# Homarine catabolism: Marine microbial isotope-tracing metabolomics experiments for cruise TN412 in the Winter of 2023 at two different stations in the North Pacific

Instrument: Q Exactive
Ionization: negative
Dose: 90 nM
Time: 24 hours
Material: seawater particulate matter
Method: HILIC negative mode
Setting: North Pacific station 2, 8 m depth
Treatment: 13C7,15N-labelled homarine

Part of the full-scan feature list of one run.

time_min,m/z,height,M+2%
12.55,119.043,6.2e4,-
12.55,103.998,5.6e4,-
12.55,144.019,5.6e4,-
12.55,153.066,4.7e4,-
12.55,226.940,4.1e4,-
12.57,152.059,3.0e5,-
12.57,149.055,1.8e5,-
12.57,244.016,1.0e5,-
12.57,150.058,9.6e4,-
12.57,106.068,6.2e4,-
12.57,134.048,4.9e4,-
12.57,107.065,4.2e4,-
12.58,186.025,3.4e5,-
12.58,103.052,6.2e4,-
12.60,96.019,5.8e4,-
12.60,168.077,4.7e4,-
12.61,191.057,1.4e5,-
12.61,177.041,8.1e4,-
12.61,215.093,7.2e4,-
12.61,150.052,6.7e4,-
12.61,88.003,5.2e4,-
12.61,170.996,4.2e4,-
12.63,194.996,7.3e4,-
12.63,129.045,6.3e4,-
12.63,172.070,5.8e4,-
12.63,174.041,5.4e4,-
12.63,169.097,4.7e4,-
12.63,187.081,4.7e4,-
12.63,219.088,4.3e4,-
12.63,170.072,4.1e4,-
12.66,61.027,8.6e4,-
12.66,181.013,6.6e4,-
12.66,164.057,5.0e4,-
12.68,136.014,5.7e4,-
12.68,339.036,4.7e4,-
12.68,230.068,4.5e4,-
12.69,207.088,5.1e4,-
12.71,117.020,1.4e5,-
12.71,155.045,5.6e4,-
12.72,213.089,9.9e4,-
12.74,339.025,6.4e4,-
12.74,83.032,5.6e4,-
12.74,96.032,4.4e4,-
12.74,115.003,4.3e4,-
12.75,215.009,7.8e4,-
12.75,319.060,5.5e4,-
12.75,129.030,5.1e4,-
12.75,227.105,4.5e4,-
12.77,61.016,4.0e5,-
12.77,91.021,2.3e5,-
12.77,78.958,5.7e4,-
12.77,126.066,4.4e4,-
12.78,61.017,2.5e5,-
12.78,220.084,6.3e4,-
12.78,92.026,6.2e4,-
12.78,131.060,5.8e4,-
12.78,182.057,5.4e4,-
12.78,224.094,5.2e4,-
12.78,112.003,4.1e4,-
12.80,123.067,6.5e4,-
12.80,64.018,4.5e4,-
12.81,214.081,1.5e5,-
12.81,124.058,4.6e4,-
12.83,114.019,1.7e5,-
12.83,92.049,1.2e5,-
12.83,85.003,7.9e4,-
12.83,68.024,6.0e4,-
12.83,95.975,5.2e4,-
12.83,212.017,4.0e4,-
12.84,88.039,9.5e4,-
12.84,109.003,5.7e4,-
12.84,96.959,5.2e4,-
12.84,134.046,5.0e4,-
12.84,217.084,4.5e4,-
12.84,110.037,4.3e4,-
12.86,172.009,9.1e4,-
12.86,61.004,7.4e4,-
12.86,93.019,6.5e4,-
12.86,61.037,5.8e4,-
12.86,158.054,5.7e4,-
12.86,192.089,4.3e4,-
12.86,152.082,4.2e4,-
12.86,80.000,4.1e4,-
12.88,185.046,5.7e4,-
12.88,149.071,5.2e4,-
12.88,174.940,5.1e4,-
12.88,92.013,5.1e4,-
12.88,168.077,4.8e4,-
12.88,190.062,4.4e4,-
12.88,269.116,4.4e4,-
12.89,121.028,1.0e5,-
12.89,119.035,9.3e4,-
12.89,255.100,5.3e4,-
12.91,61.027,8.1e4,-
12.91,149.082,6.0e4,-
12.91,211.912,4.4e4,-
12.92,210.059,1.4e5,-
12.92,117.019,1.2e5,-
12.92,124.058,5.9e4,-
12.94,115.014,1.1e5,-
12.94,116.034,8.9e4,-
12.94,237.124,6.5e4,-
12.94,249.970,6.3e4,-
12.94,214.933,6.1e4,-
12.94,108.032,5.7e4,-
12.94,124.014,5.2e4,-
12.94,181.051,4.3e4,-
12.94,181.073,4.2e4,-
12.94,283.637,4.1e4,-
12.95,141.001,1.1e5,-
12.97,158.007,2.0e5,-
12.97,188.954,6.1e4,-
12.97,218.104,5.8e4,-
12.98,117.020,9.9e4,-
12.98,131.060,5.6e4,-
12.98,109.051,5.0e4,-
13.00,116.927,2.4e5,-
13.00,134.054,4.5e4,-
13.03,188.082,4.2e4,-
13.06,124.059,5.3e4,-
13.06,137.071,5.1e4,-
13.06,64.018,4.8e4,-
13.08,238.949,7.6e4,-
13.08,92.026,5.7e4,-
13.08,255.100,4.7e4,-
13.09,82.048,5.5e4,-
13.09,173.977,4.6e4,-
13.09,224.094,4.6e4,-
13.12,121.028,1.1e5,-
13.12,94.963,4.5e4,-
13.12,91.012,4.4e4,-
13.15,171.006,9.5e4,-
13.15,172.070,6.5e4,-
13.15,174.974,6.2e4,-
13.17,415.146,6.9e4,-
13.17,230.068,4.8e4,-
13.18,99.008,4.3e4,-
13.20,93.019,5.8e4,-
13.20,96.019,4.8e4,-
13.20,186.067,4.7e4,-
13.21,219.088,5.7e4,-
13.23,61.998,1.2e5,-
13.24,141.020,5.1e4,-
13.24,92.013,5.0e4,-
13.26,134.981,1.6e5,-
13.28,73.028,2.7e5,-
13.28,147.029,2.1e5,-
13.28,69.016,5.9e4,-
13.28,88.003,4.8e4,-
13.29,132.029,5.5e4,-
13.31,136.014,4.1e4,-
13.32,183.067,1.6e5,-
13.32,218.105,6.0e4,-
13.32,181.051,5.4e4,-
13.32,80.024,5.3e4,-
13.32,129.045,4.9e4,-
13.32,151.039,4.3e4,-
13.34,213.089,1.3e5,-
13.34,182.047,8.5e4,-
13.34,251.105,6.4e4,-
13.34,218.068,6.3e4,-
13.34,160.070,6.0e4,-
13.34,237.124,5.4e4,-
13.34,149.071,5.2e4,-
13.34,269.116,4.6e4,-
13.34,153.030,4.4e4,-
13.34,227.105,4.3e4,-
13.34,110.071,4.1e4,-
13.35,135.055,2.3e5,-
13.35,96.032,5.2e4,-
13.37,61.017,2.3e5,-
13.37,132.039,6.3e4,-
13.37,272.924,5.9e4,-
13.37,240.089,4.6e4,-
13.38,120.019,1.8e5,-
13.38,61.036,9.6e4,-
13.38,276.988,7.5e4,-
13.38,100.998,6.6e4,-
13.38,80.000,4.5e4,-
13.38,83.993,4.4e4,-
13.40,199.073,9.5e4,-
13.40,115.050,8.6e4,-
13.40,124.014,6.5e4,-
13.40,187.098,6.3e4,-
13.40,220.084,6.2e4,-
13.40,217.073,4.6e4,-
13.40,181.072,4.1e4,-
13.42,68.024,4.5e4,-
13.42,280.906,4.2e4,-
13.43,145.013,1.4e5,-
13.43,101.023,8.8e4,-
13.43,164.065,8.0e4,-
13.43,174.940,4.8e4,-
13.45,116.927,2.3e5,-
13.45,152.046,1.9e5,-
13.45,137.046,1.2e5,-
13.45,66.017,8.9e4,-
13.45,255.100,8.1e4,-
13.45,144.019,6.7e4,-
13.45,122.054,6.6e4,-
